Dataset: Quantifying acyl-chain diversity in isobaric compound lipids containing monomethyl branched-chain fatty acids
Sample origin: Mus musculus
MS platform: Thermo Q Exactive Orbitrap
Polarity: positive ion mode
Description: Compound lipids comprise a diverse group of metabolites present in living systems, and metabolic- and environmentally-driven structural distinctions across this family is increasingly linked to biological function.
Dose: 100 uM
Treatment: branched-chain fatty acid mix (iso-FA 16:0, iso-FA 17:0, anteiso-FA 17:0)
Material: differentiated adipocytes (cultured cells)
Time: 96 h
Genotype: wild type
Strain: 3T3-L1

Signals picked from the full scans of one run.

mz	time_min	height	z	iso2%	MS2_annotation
876.8003	1.36	2.7e6	1	-
824.7671	1.36	2.5e6	1	15
850.7842	1.42	3.2e6	1	24
822.7535	1.42	5.2e6	1	-
820.7388	1.42	5.0e6	1	-	TG 48:2, C51H94O6 [M+NH4]+
848.7696	1.42	4.7e6	1	-	C53H102NO6+
846.7547	1.42	2.5e6	1	-	TG 50:3, C53H96O6 [M+NH4]+
822.7539	1.48	3.7e6	1	-
848.7699	1.48	3.7e6	1	-
820.7393	1.48	3.4e6	1	-	TG 48:2, C51H94O6 [M+NH4]+
850.7845	1.48	3.0e6	1	26
732.5541	1.58	1.1e7	1	-
760.5847	1.58	8.7e6	1	13	PC 34:1, C42H82NO8P [M+H]+
758.5698	1.58	5.0e6	1	-	PC 34:2, C42H80NO8P [M+H]+
734.5677	1.58	4.3e6	1	9
780.5538	1.58	3.2e6	1	-
782.5684	1.58	3.0e6	1	-
703.5752	1.58	2.6e6	1	13
786.6005	1.58	2.3e6	1	-	PC 36:2, C44H84NO8P [M+H]+
730.5390	1.58	2.1e6	1	-
808.5852	1.58	2.1e6	1	-
788.6157	1.58	1.9e6	1	12
359.2030	2.78	6.0e6	1	-	C14H27N6O5+
283.1508	2.78	3.0e6	1	-
279.0929	2.89	3.1e7	1	2
380.2131	2.89	4.6e6	1	4
366.1974	2.89	3.0e6	1	-
436.3415	3.07	3.1e6	1	-
494.3239	4.50	4.2e6	1	5
283.2241	6.48	2.6e6	1	1
682.3628	8.47	2.3e6	1	-
315.2523	9.14	1.9e7	1	2	Dibutyl sebacate, C18H34O4 [M+H]+
360.3099	9.14	1.4e7	1	3
337.2341	9.14	3.8e6	1	-
259.1898	9.14	3.8e6	1	1
358.3674	9.25	3.0e6	-	-	C22H48NO2+
820.7370	14.28	2.6e6	1	-
822.7521	14.28	2.6e6	1	-
848.7680	14.28	2.4e6	1	-
820.7375	14.55	1.9e6	1	-	TG 48:2, C51H94O6 [M+NH4]+
803.5420	14.71	4.0e6	1	16
822.7523	14.81	3.5e6	1	-
820.7374	14.81	3.4e6	1	-
848.7684	14.81	3.0e6	1	-
850.7831	14.81	2.3e6	1	23
820.7362	14.84	1.3e7	1	-
822.7505	14.84	1.2e7	1	-
848.7666	14.84	9.6e6	1	-
850.7810	14.84	5.9e6	1	22
846.7519	14.84	5.5e6	1	-
818.7214	14.84	4.5e6	1	-
794.7204	14.84	4.1e6	1	-
792.7053	14.84	3.0e6	1	-
876.7978	14.84	2.7e6	1	-
874.7828	14.84	2.4e6	1	-
829.7952	14.84	2.1e6	1	-
820.7374	15.01	3.0e6	1	-
822.7525	15.01	2.7e6	1	-	TG 48:1, C51H96O6 [M+NH4]+
848.7681	15.01	2.4e6	1	-
822.7522	15.19	2.2e6	1	-
820.7372	15.19	2.1e6	1	-
848.7681	15.19	2.0e6	1	-
437.3444	15.29	9.9e6	-	-
822.7524	15.33	3.4e6	1	-	C51H100NO6+
820.7371	15.33	3.4e6	1	-
848.7682	15.33	2.8e6	1	-	TG 50:2, C53H98O6 [M+NH4]+
850.7831	15.33	2.0e6	1	21
822.7523	15.41	2.3e6	1	-
820.7371	15.41	2.0e6	1	-	C51H98NO6+
848.7683	15.41	1.9e6	1	-	C53H98O6 [M+NH4]+
436.3412	15.45	3.3e7	-	-
803.5419	15.48	6.3e6	-	-
804.5453	15.52	3.4e6	1	-
429.2395	15.55	3.4e6	-	-
820.7373	15.60	3.4e6	1	-	TG 48:2, C51H94O6 [M+NH4]+
822.7523	15.60	3.4e6	1	-
848.7683	15.60	3.1e6	1	-
850.7832	15.60	2.2e6	1	23
822.7525	15.65	2.6e6	1	-
820.7372	15.65	2.5e6	1	-	TG 48:2, C51H94O6 [M+NH4]+
848.7680	15.65	2.2e6	1	-
822.7521	15.71	6.9e6	1	-
820.7372	15.71	6.1e6	1	-	TG 48:2, C51H94O6 [M+NH4]+
848.7680	15.71	5.7e6	1	-
850.7827	15.71	4.0e6	1	24
846.7528	15.71	2.7e6	1	-
876.7988	15.71	2.0e6	1	-
818.7216	15.71	2.0e6	1	-
794.7214	15.71	1.9e6	1	-
450.3568	15.72	3.6e6	-	-	C27H48NO4+
413.2654	15.73	2.4e7	-	-
414.2686	15.75	6.4e6	-	-
820.7374	15.80	2.9e6	1	-	TG 48:2, C51H94O6 [M+NH4]+
822.7524	15.80	2.8e6	1	-	TG 48:1, C51H96O6 [M+NH4]+
848.7683	15.80	2.6e6	1	-	C53H98O6 [M+NH4]+
822.7526	15.87	3.2e6	1	-	TG 48:1, C51H96O6 [M+NH4]+
820.7373	15.87	3.0e6	1	-
848.7684	15.87	2.8e6	1	-	C53H102NO6+
850.7833	15.87	2.2e6	1	21
822.7523	15.93	4.9e6	1	-	TG 48:1, C51H96O6 [M+NH4]+
820.7372	15.93	4.2e6	1	-
848.7681	15.93	4.0e6	1	-	C53H102NO6+
850.7829	15.93	3.1e6	1	23
846.7529	15.93	1.9e6	1	-
822.7523	15.98	3.8e6	1	-	TG 48:1, C51H96O6 [M+NH4]+
820.7373	15.98	3.5e6	1	-
848.7681	15.98	3.3e6	1	-	C53H98O6 [M+NH4]+
850.7833	15.98	2.6e6	1	25
822.7525	16.07	5.1e6	1	-	TG 48:1, C51H96O6 [M+NH4]+
820.7373	16.07	4.5e6	1	-
848.7682	16.07	4.3e6	1	-	C53H98O6 [M+NH4]+
850.7832	16.07	3.4e6	1	24
846.7528	16.07	2.0e6	1	-
822.7527	16.20	1.9e6	-	-
822.7526	16.30	2.2e6	1	-	TG 48:1, C51H96O6 [M+NH4]+
820.7375	16.30	2.0e6	1	-
848.7683	16.30	1.9e6	1	-
822.7528	16.39	2.8e6	1	-
820.7377	16.39	2.5e6	1	-	TG 48:2, C51H94O6 [M+NH4]+
848.7688	16.39	2.4e6	1	-
850.7837	16.39	1.9e6	1	25
822.7524	16.45	4.3e6	1	-
820.7375	16.45	3.8e6	1	-	TG 48:2, C51H94O6 [M+NH4]+
848.7683	16.45	3.8e6	1	-
850.7831	16.45	3.0e6	1	21
822.7523	16.51	8.3e6	1	-	C51H100NO6+
848.7681	16.51	6.9e6	1	-
820.7373	16.51	6.7e6	1	-	TG 48:2, C51H94O6 [M+NH4]+
850.7828	16.51	5.7e6	1	22
846.7530	16.51	3.1e6	1	-
876.7992	16.51	2.4e6	1	-
794.7215	16.51	2.3e6	1	-
818.7220	16.51	2.0e6	1	-
822.7526	16.56	2.5e6	1	-	C51H100NO6+
848.7684	16.56	2.1e6	1	-
820.7375	16.56	2.1e6	1	-	TG 48:2, C51H94O6 [M+NH4]+
822.7528	16.70	6.0e6	1	-	C51H100NO6+
820.7378	16.70	5.0e6	1	-	TG 48:2, C51H94O6 [M+NH4]+
848.7687	16.70	5.0e6	1	-	C53H98O6 [M+NH4]+
850.7834	16.70	4.0e6	1	22
846.7535	16.70	2.3e6	1	-
876.8001	16.70	2.0e6	1	-
822.7530	16.91	2.1e6	1	-	TG 48:1, C51H96O6 [M+NH4]+
822.7528	17.15	4.7e6	1	-
848.7687	17.15	4.0e6	1	-
820.7378	17.15	3.8e6	1	-	TG 48:2, C51H94O6 [M+NH4]+
850.7835	17.15	3.3e6	1	24
846.7534	17.15	1.8e6	1	-
822.7530	17.38	2.4e6	1	-
848.7691	17.38	2.2e6	1	-	TG 50:2, C53H98O6 [M+NH4]+
820.7378	17.38	2.1e6	1	-
822.7527	17.46	4.9e6	1	-
848.7686	17.46	4.0e6	1	-	TG 50:2, C53H98O6 [M+NH4]+
820.7376	17.46	3.9e6	1	-
850.7834	17.46	3.4e6	1	25
824.7668	17.46	2.1e6	1	12
822.7533	17.63	2.7e6	1	-	TG 48:1, C51H96O6 [M+NH4]+
820.7382	17.63	2.5e6	1	-	C51H94O6 [M+NH4]+
848.7692	17.63	2.2e6	1	-
850.7842	17.63	2.0e6	1	23
822.7526	17.79	4.7e6	1	-	C51H96O6 [M+NH4]+
820.7379	17.79	4.1e6	1	-
848.7688	17.79	4.0e6	1	-
850.7834	17.79	3.3e6	1	24
846.7533	17.79	1.9e6	1	-
447.3462	17.82	4.0e6	1	11
822.7532	17.85	2.0e6	1	-	C51H96O6 [M+NH4]+
848.7690	17.85	1.9e6	1	-
822.7534	18.10	2.1e6	1	-
822.7531	18.16	5.0e6	1	-
848.7690	18.16	4.5e6	1	-
820.7382	18.16	4.4e6	1	-
850.7838	18.16	3.4e6	1	23
846.7539	18.16	2.0e6	1	-
704.5217	18.17	3.6e6	1	11	PC 30:1, C38H74NO8P [M+H]+
701.5583	18.23	6.6e6	1	-	SM 34:2;O2, C39H77N2O6P [M+H]+
723.5404	18.23	2.1e6	1	11	C39H77N2NaO6P+
730.5372	18.28	5.4e7	1	11	C40H77NO8P+
752.5187	18.28	9.3e6	1	11	C40H76NO8P [M+Na]+
780.5527	18.34	5.1e6	1	14	PC 36:5, C44H78NO8P [M+H]+
762.5057	18.35	2.3e6	1	15	PE 38:7, C43H72NO8P [M+H]+
756.5530	18.53	3.4e6	1	13	PC 34:3, C42H78NO8P [M+H]+
688.4904	18.57	8.1e6	1	10
710.4722	18.57	2.3e6	1	10
692.5215	18.59	1.9e6	1	10	PC 29:0, C37H74NO8P [M+H]+
738.5059	18.61	4.4e6	1	-	PE 36:5, C41H72NO8P [M+H]+
689.5582	18.62	5.9e6	1	10
711.5403	18.62	1.9e6	1	10
780.5528	18.63	9.5e6	1	13	C44H78NO8P [M+H]+
806.5685	18.68	2.5e6	1	16
718.5374	18.70	3.5e7	1	11
740.5189	18.70	5.4e6	1	11
822.7525	18.72	2.2e6	1	-
820.7380	18.72	2.1e6	1	-
848.7688	18.72	2.0e6	1	-
625.5182	18.72	1.9e6	1	10
768.5524	18.75	3.8e6	1	13
744.5530	18.78	2.8e7	1	12	C41H78NO8P [M+H]+
766.5345	18.78	4.5e6	1	-	C41H78NO8P [M+Na]+
738.5063	18.90	3.1e6	1	-
706.5375	18.92	3.1e6	1	-	PC 30:0, C38H76NO8P [M+H]+
806.5686	18.99	7.9e6	1	-
756.5528	19.02	4.1e6	1	-
832.5843	19.02	2.0e6	1	17	PC 40:7, C48H82NO8P [M+H]+
702.5062	19.05	4.5e6	1	11	C38H73NO8P+
728.5190	19.09	2.2e6	1	-
764.5581	19.10	1.9e6	1	-	PC O-36:6, C44H78NO7P [M+H]+
706.5370	19.11	1.5e7	1	10	C38H77NO8P+
725.5558	19.13	1.8e7	1	10
794.5688	19.13	3.1e6	1	-	C45H81NO8P+
703.5740	19.14	9.7e7	1	11
1435.1201	19.17	1.8e6	1	42
754.5342	19.18	1.5e7	1	11
732.5527	19.20	3.1e8	1	11
1464.0984	19.20	6.9e6	1	41
1490.1144	19.23	4.4e6	1	42
1514.1121	19.23	2.0e6	1	80
758.5679	19.24	1.2e8	1	12	C42H81NO8P+
782.5676	19.24	4.6e7	1	13
764.5205	19.26	6.3e6	1	14
808.5835	19.27	1.7e7	1	14
780.5498	19.27	7.2e6	1	-	C42H80NO8P [M+Na]+
804.5495	19.27	3.0e6	1	-
790.5369	19.29	3.8e6	1	19	C45H77NO8P+
820.5837	19.29	2.1e6	1	17
729.5898	19.30	3.6e6	1	12	SM 36:2;O2, C41H81N2O6P [M+H]+
740.5214	19.32	2.0e6	1	-
414.2688	19.35	1.9e6	-	-
722.5113	19.39	6.7e6	1	13	C41H73NO7P+
720.5532	19.40	1.8e7	1	33	C39H79NO8P+
748.5267	19.40	3.1e6	1	9	C43H75NO7P+
700.5715	19.43	4.0e6	1	13	HexCer 34:1;O2, C40H77NO8 [M+H]+
682.5607	19.43	2.5e6	1	11
790.5732	19.43	1.9e6	1	13	PC O-38:7, C46H80NO7P [M+H]+
784.5838	19.44	8.6e6	1	15
717.5894	19.44	2.4e6	1	14	SM 35:1;O2, C40H81N2O6P [M+H]+
690.5060	19.46	1.2e7	1	10
770.5679	19.47	5.6e6	1	-	C43H81NO8P+
820.5838	19.47	2.5e6	1	-	C47H83NO8P+
716.5218	19.50	1.4e7	1	11	PE 34:2, C39H74NO8P [M+H]+
740.5221	19.50	1.2e7	1	-	C41H75NO8P+
796.5837	19.52	1.2e7	1	13	C45H83NO8P+
766.5372	19.52	8.9e6	1	-	C43H77NO8P+
705.5896	19.52	8.2e6	1	10	SM 34:0;O2, C39H81N2O6P [M+H]+
742.5338	19.54	3.3e6	1	9
778.5369	19.54	2.8e6	1	-
720.5529	19.56	3.3e7	1	-	C39H79NO8P+
808.5838	19.60	9.6e6	1	26
627.5338	19.60	4.1e6	1	11
717.5898	19.62	5.7e6	1	11	SM 35:1;O2, C40H81N2O6P [M+H]+
577.5181	19.62	1.9e6	1	9	DG 34:1, C37H70O5 [M+H-H2O]+
746.5686	19.63	1.4e8	1	12
768.5500	19.63	1.1e7	1	-
772.5837	19.66	3.8e7	1	12	C43H82NO8P [M+H]+
794.5651	19.66	3.0e6	1	-
736.5271	19.66	2.2e6	1	-	PC O-34:6, C42H74NO7P [M+H]+
766.5732	19.68	1.0e7	1	13	C44H81NO7P+
716.5580	19.68	7.5e6	1	-	PC O-32:2, C40H78NO7P [M+H]+
796.5835	19.69	9.2e6	1	-	C45H83NO8P+
748.5265	19.70	9.5e6	1	11
792.5888	19.70	4.4e6	1	-	PC O-38:6, C46H82NO7P [M+H]+
778.5365	19.70	2.5e6	1	-
513.5362	19.70	2.0e6	1	6
774.5419	19.72	3.3e6	1	-	C45H77NO7P+
718.5735	19.82	4.2e6	1	9	PC O-32:1, C40H80NO7P [M+H]+
780.5522	19.82	2.8e6	1	-	C44H79NO8P+
734.5686	19.83	9.6e7	1	11
766.5367	19.83	1.7e7	1	-
756.5498	19.83	1.3e7	1	12
768.5883	19.83	4.2e6	1	9
794.6042	19.83	4.1e6	1	12	C46H84NO7P [M+H]+
550.6277	19.83	3.3e6	1	8
406.2521	19.83	2.3e6	1	11
742.5371	19.83	2.0e6	-	-	C41H77NO8P+
744.5874	19.83	2.0e6	1	-
742.5734	19.85	2.0e6	1	-	PC O-34:3, C42H80NO7P [M+H]+
663.4528	19.86	8.3e7	1	11
764.5727	19.86	8.0e7	1	14
750.5569	19.86	6.1e7	1	14
784.5835	19.86	3.5e7	1	-
708.5108	19.86	1.5e7	1	13
736.5413	19.86	1.1e7	1	18
810.5994	19.86	1.1e7	1	15	PC 38:4, C46H84NO8P [M+H]+
680.4792	19.86	5.8e6	1	14
806.5661	19.86	4.3e6	1	16
722.5275	19.86	2.9e6	1	-
685.4345	19.86	2.4e6	1	11
704.5217	19.89	2.3e7	1	9
730.5376	19.89	1.2e7	1	11	C40H77NO8P+
834.5994	19.89	1.1e7	1	19	C48H85NO8P+
754.5372	19.92	1.2e7	1	-	C42H77NO8P+
724.5268	19.93	3.5e7	1	11	C41H75NO7P+
674.5108	19.93	9.1e6	1	11
746.5093	19.93	2.8e6	1	-
700.5267	19.95	3.0e6	1	12	C39H75NO7P+
762.5417	19.98	2.6e6	1	-
772.5251	19.98	1.9e6	1	-
734.5686	19.99	4.8e7	1	11
704.5578	20.02	2.6e6	1	-	PC O-31:1, C39H78NO7P [M+H]+
786.5992	20.05	6.4e7	1	13	C44H85NO8P+
808.5813	20.05	4.2e6	1	-
760.5843	20.06	2.2e8	1	12	C42H82NO8P [M+H]+
782.5659	20.06	1.5e7	1	-	C42H82NNaO8P+
1520.1622	20.06	3.4e6	1	48
582.5084	20.06	3.0e6	1	12	DG 32:2, C35H64O5 [M+NH4]+
730.5738	20.06	1.8e6	1	-
731.6054	20.08	1.3e7	1	11	SM 36:1;O2, C41H83N2O6P [M+H]+
810.5996	20.12	3.2e7	1	16	C46H84NO8P [M+H]+
798.5994	20.12	4.8e6	1	16	C45H85NO8P+
832.5820	20.12	2.4e6	1	17
742.5377	20.12	2.4e6	1	-	C41H77NO8P+
822.7529	20.13	1.1e7	1	-
820.7376	20.13	9.5e6	1	-
848.7687	20.13	9.3e6	1	-
850.7838	20.13	7.2e6	-	-
792.5529	20.13	6.1e6	1	15	C45H79NO8P+
846.7537	20.13	4.0e6	-	-
876.7997	20.13	3.8e6	-	-
836.6154	20.13	3.1e6	1	15
794.6277	20.15	2.2e6	1	-
520.5085	20.18	6.9e6	1	7	Cer 34:1;O2, C34H67NO3 [M+H-H2O]+
538.5190	20.18	4.0e6	1	8	Cer 34:1;O2, C34H67NO3 [M+H]+
560.5009	20.18	1.9e6	1	-
738.5430	20.19	9.3e6	1	12	C42H77NO7P+
684.2025	20.21	1.9e6	1	47
770.5638	20.22	3.6e6	1	-	C41H82NO8P [M+Na]+
764.5577	20.22	2.0e6	-	-	C42H80NNaO7P+
748.5846	20.24	3.1e7	1	12	PC 33:0, C41H82NO8P [M+H]+
744.5536	20.29	8.4e6	1	13
798.5994	20.29	5.6e6	1	-	C45H85NO8P+
768.5889	20.29	3.2e6	1	-	PC O-36:4, C44H82NO7P [M+H]+
718.5380	20.31	1.6e7	1	10
768.5537	20.34	2.5e7	1	-
790.5350	20.35	3.1e6	1	16
688.5268	20.35	2.0e6	-	-	C38H74NO7P [M+H]+
794.5688	20.37	2.5e6	1	-
812.6157	20.42	3.5e6	1	15	PC 38:3, C46H86NO8P [M+H]+
800.6153	20.42	2.7e6	1	16	C45H87NO8P+
718.5738	20.44	4.7e6	1	-	C40H80NO7P [M+H]+
762.6004	20.44	4.6e6	1	11	C42H85NO8P+
774.6002	20.45	5.0e7	1	13
796.5821	20.45	8.0e6	1	-
744.5895	20.45	3.9e6	1	-
726.5427	20.53	6.9e6	1	12
752.5583	20.53	4.4e6	1	-
756.5534	20.53	2.0e6	1	-	PE 37:3, C42H78NO8P [M+H]+
746.6045	20.54	5.8e6	1	11
537.5350	20.56	3.6e7	1	7
638.6552	20.56	1.9e7	1	10
624.6396	20.56	1.5e7	1	9
582.5929	20.56	4.1e6	1	9
610.6239	20.56	3.9e6	1	8
559.5167	20.56	2.7e6	1	7
624.5195	20.57	3.7e6	1	10	C37H70NO6+
812.6157	20.67	7.4e6	1	-	PC 38:3, C46H86NO8P [M+H]+
732.5538	20.67	7.2e6	1	11	C40H79NO8P+
702.5425	20.72	5.6e6	1	11	C39H76NO7P [M+H]+
728.5583	20.72	2.7e6	1	12	C41H79NO7P+
758.2211	20.73	2.2e6	1	60
752.5582	20.74	5.4e6	1	-
740.5583	20.74	2.4e6	1	15
762.5998	20.77	6.1e6	1	13	PC 34:0, C42H84NO8P [M+H]+
788.6158	20.82	6.2e7	1	14	C44H87NO8P+
810.5973	20.82	1.1e7	1	-	C44H86NNaO8P+
589.4797	20.86	6.2e6	1	8
584.5244	20.86	4.4e6	1	8	DG 32:1, C35H66O5 [M+NH4]+
549.4873	20.86	1.8e6	1	8
770.5690	20.88	6.8e6	1	11	PE 38:3, C43H80NO8P [M+H]+
610.5400	20.88	3.8e6	1	18
615.4953	20.88	3.3e6	1	9
759.6369	20.89	2.4e6	1	11	SM 38:1;O2, C43H87N2O6P [M+H]+
811.6680	20.92	4.6e6	1	13
638.5350	20.93	9.5e6	1	13	C38H72NO6+
666.5665	20.93	2.5e6	1	15
716.5582	20.93	1.9e6	1	12	C40H78NO7P [M+H]+
612.5194	20.95	3.1e6	1	10
643.4902	20.95	2.3e6	1	12
776.6158	20.98	3.7e6	1	-	PC 35:0, C43H86NO8P [M+H]+
746.5690	21.02	8.6e6	1	12
768.5509	21.02	2.2e6	1	-
785.6524	21.04	2.3e6	1	15	SM 40:2;O2, C45H89N2O6P [M+H]+
413.2656	21.14	1.1e7	-	-
652.5505	21.23	2.3e7	1	13
657.5054	21.23	6.3e6	1	10
680.5817	21.23	5.7e6	1	14
603.4952	21.23	2.2e6	1	9
754.5736	21.26	1.8e6	1	-	C43H81NO7P+
414.2690	21.30	3.1e6	-	-
631.4900	21.32	2.3e6	1	11
626.5348	21.33	1.1e7	1	10
738.6234	21.36	2.0e6	1	-
565.5661	21.37	4.5e7	1	7
666.6862	21.37	2.4e7	1	11
652.6707	21.37	1.6e7	1	9
587.5477	21.37	4.0e6	1	8
638.6551	21.37	4.0e6	1	11
610.6240	21.37	3.8e6	1	9
813.6840	21.50	9.1e6	1	15	SM 42:2;O2, C47H93N2O6P [M+H]+
835.6660	21.51	3.0e6	1	14	C47H93N2NaO6P+
617.5109	21.57	3.5e6	1	10
